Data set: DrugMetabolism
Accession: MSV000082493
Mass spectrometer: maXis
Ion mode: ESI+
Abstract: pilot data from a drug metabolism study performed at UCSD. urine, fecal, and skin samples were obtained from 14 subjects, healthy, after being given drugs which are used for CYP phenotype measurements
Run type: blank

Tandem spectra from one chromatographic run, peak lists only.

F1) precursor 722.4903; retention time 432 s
81.0262(25)
87.0415(34)
101.0915(38)
117.0868(34)
157.0985(32)
166.1257(34)
175.1268(28)
186.1231(50)
213.1176(26)
247.8284(31)
305.8755(32)
380.7505(27)
390.2566(26)
409.7655(38)
438.2924(25)
467.3059(45)
467.8085(34)
495.2597(39)
496.3465(33)
496.8366(37)
497.3326(28)
505.3336(37)
525.8524(27)
526.3584(36)
607.3867(38)
621.4183(41)
663.4553(100)
664.4645(40)

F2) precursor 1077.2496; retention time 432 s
117.0896(4)
191.0175(3)
251.1803(3)
290.1021(3)
290.1509(3)
302.2055(4)
353.0357(3)
359.0399(3)
389.2593(3)
447.2898(4)
563.3660(4)
564.3454(3)
621.4512(4)
654.3659(3)
730.9719(3)
735.4865(3)
876.4362(3)
949.6757(3)
970.6658(5)
1030.0669(3)
1068.0121(3)
1073.8267(4)
1074.2399(9)
1074.7690(17)
1075.2612(8)
1075.6802(3)
1075.7417(8)
1077.2494(100)

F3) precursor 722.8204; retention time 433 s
87.0380(27)
99.0763(38)
108.0804(26)
115.0702(55)
117.0894(58)
157.1195(37)
175.1301(64)
186.1205(52)
193.7706(36)
206.1385(23)
233.1754(74)
349.2549(34)
380.2520(33)
409.2589(36)
409.7632(41)
438.2990(28)
467.3125(37)
495.2626(25)
501.3055(25)
551.3307(35)
563.3816(55)
607.3958(37)
621.4060(37)
663.4501(100)
664.4547(29)
679.4661(27)
685.4370(28)
720.5084(25)

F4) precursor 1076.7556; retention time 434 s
115.0807(3)
175.1262(4)
213.0693(4)
293.2007(4)
313.2040(5)
319.1745(4)
322.2198(4)
376.2131(4)
447.2873(5)
503.3126(3)
505.3217(4)
542.3964(3)
563.3806(8)
622.4380(4)
679.4608(3)
737.4929(5)
767.7432(4)
771.4492(5)
853.5945(10)
911.6370(4)
912.6410(5)
974.8515(4)
989.5608(4)
1066.8108(3)
1073.7830(5)
1074.2736(20)
1074.7667(19)
1076.7523(100)

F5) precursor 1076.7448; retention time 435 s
83.0804(7)
158.1119(3)
235.1586(3)
244.1669(7)
293.2073(3)
322.2258(3)
322.7287(3)
389.2468(3)
540.1801(3)
592.8889(5)
621.4144(4)
622.4128(4)
677.4338(3)
680.4764(4)
688.9345(3)
713.9390(4)
737.4834(5)
738.5042(3)
767.1462(3)
772.4263(3)
795.5453(6)
796.5342(4)
853.5924(5)
854.5961(5)
921.8331(4)
1074.2697(16)
1074.7722(16)
1076.7510(100)

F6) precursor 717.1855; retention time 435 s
99.0746(30)
101.0929(38)
206.1423(24)
244.1683(39)
247.8327(100)
248.1666(32)
267.1758(53)
273.1878(24)
302.2120(28)
305.8694(33)
325.2221(27)
342.2183(33)
351.2256(38)
351.7209(25)
380.2456(48)
389.2520(61)
408.2517(24)
409.2716(45)
438.2866(43)
467.3122(82)
496.3316(60)
496.8290(44)
505.3340(38)
525.3490(47)
554.3701(39)
554.8730(38)
563.3763(32)
583.3937(32)

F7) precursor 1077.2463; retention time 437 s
117.0864(5)
177.1129(2)
186.1253(2)
235.1616(2)
293.2008(2)
302.7039(3)
359.2346(2)
512.3187(2)
563.3765(4)
621.4142(3)
679.4575(3)
738.5175(2)
757.7872(2)
795.5637(2)
797.5430(2)
853.5851(3)
885.4966(2)
886.9071(2)
893.7457(2)
911.6331(3)
971.7197(2)
993.2875(2)
1074.2727(15)
1074.7815(18)
1075.0918(2)
1075.2821(10)
1075.5134(2)
1077.2499(100)

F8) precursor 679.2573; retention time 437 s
337.1025(42)
338.1056(9)
365.1362(100)
366.1379(23)
367.1397(4)

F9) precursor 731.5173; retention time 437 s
99.0761(78)
108.0820(15)
115.0697(12)
117.0849(50)
137.1053(29)
166.1265(27)
175.1336(12)
193.7728(10)
195.1505(11)
233.1751(25)
254.8514(10)
298.8828(11)
302.7087(11)
319.6759(12)
331.2114(10)
410.7768(11)
421.2249(11)
425.1872(11)
496.3041(10)
531.3306(11)
597.3160(20)
621.4386(14)
622.4606(17)
711.4081(10)
715.4144(11)
727.5095(14)
729.4924(40)
729.8140(100)

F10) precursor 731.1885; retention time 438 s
87.0400(19)
99.0742(36)
108.0867(25)
115.0738(19)
117.0865(71)
118.0914(24)
137.1019(51)
175.1327(97)
186.1192(36)
206.1514(19)
215.1506(22)
224.1697(21)
233.1791(61)
244.1677(36)
253.8484(19)
264.1801(19)
291.2170(25)
296.8917(18)
307.0933(19)
317.8868(25)
320.1733(21)
331.7372(22)
466.3532(19)
621.4185(52)
679.4561(39)
727.1725(21)
729.3866(21)
729.4813(100)

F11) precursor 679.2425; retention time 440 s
337.1065(46)
338.1057(16)
365.1367(100)
366.1377(24)

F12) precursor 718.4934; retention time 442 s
117.0877(40)
175.1307(48)
233.1708(32)
247.8290(97)
248.1597(30)
267.1736(30)
305.8746(59)
306.2040(31)
325.2156(50)
331.2084(38)
380.2443(80)
389.2466(64)
409.2671(61)
409.7701(35)
438.2880(99)
438.7943(56)
447.2898(99)
467.3170(54)
467.8123(30)
496.3287(100)
496.8301(65)
505.3360(34)
525.3532(72)
525.8489(46)
554.3594(43)
554.8718(32)
621.4191(50)
679.4641(52)

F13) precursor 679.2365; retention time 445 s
337.1055(35)
338.1100(8)
365.1371(100)
366.1418(20)

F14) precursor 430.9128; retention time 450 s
90.9705(12)
158.9600(23)
191.1140(5)
220.0285(4)
226.9499(100)
250.8830(4)
256.0216(6)
262.8628(4)
265.0092(5)
273.0750(4)
284.8812(4)
286.0828(5)
286.9332(5)
287.0531(5)
293.0557(4)
297.0514(4)
305.0121(5)
312.3160(8)
321.1159(4)
358.8352(5)
372.0265(5)
393.0552(6)
421.8286(5)
429.1779(4)

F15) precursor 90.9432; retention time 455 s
77.9939(10)
78.9938(10)
82.9928(6)
86.9998(100)
88.0010(61)
88.0270(10)
88.9996(9)
90.9429(13)

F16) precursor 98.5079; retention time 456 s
86.0041(9)
86.9994(100)
87.9988(5)
96.0048(73)
97.0073(16)

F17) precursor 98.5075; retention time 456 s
77.9930(11)
86.9994(100)
96.0045(25)
97.0045(10)

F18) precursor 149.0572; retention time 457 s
105.0285(36)
107.9492(5)
113.9591(3)
115.9636(4)
116.9557(4)
121.9591(3)
122.0176(3)
122.9665(3)
126.9663(4)
130.9259(3)
146.0272(3)
149.0559(100)

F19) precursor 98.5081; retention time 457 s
77.9921(9)
86.0019(7)
86.9994(100)
87.9998(12)
90.9449(12)
96.0052(71)
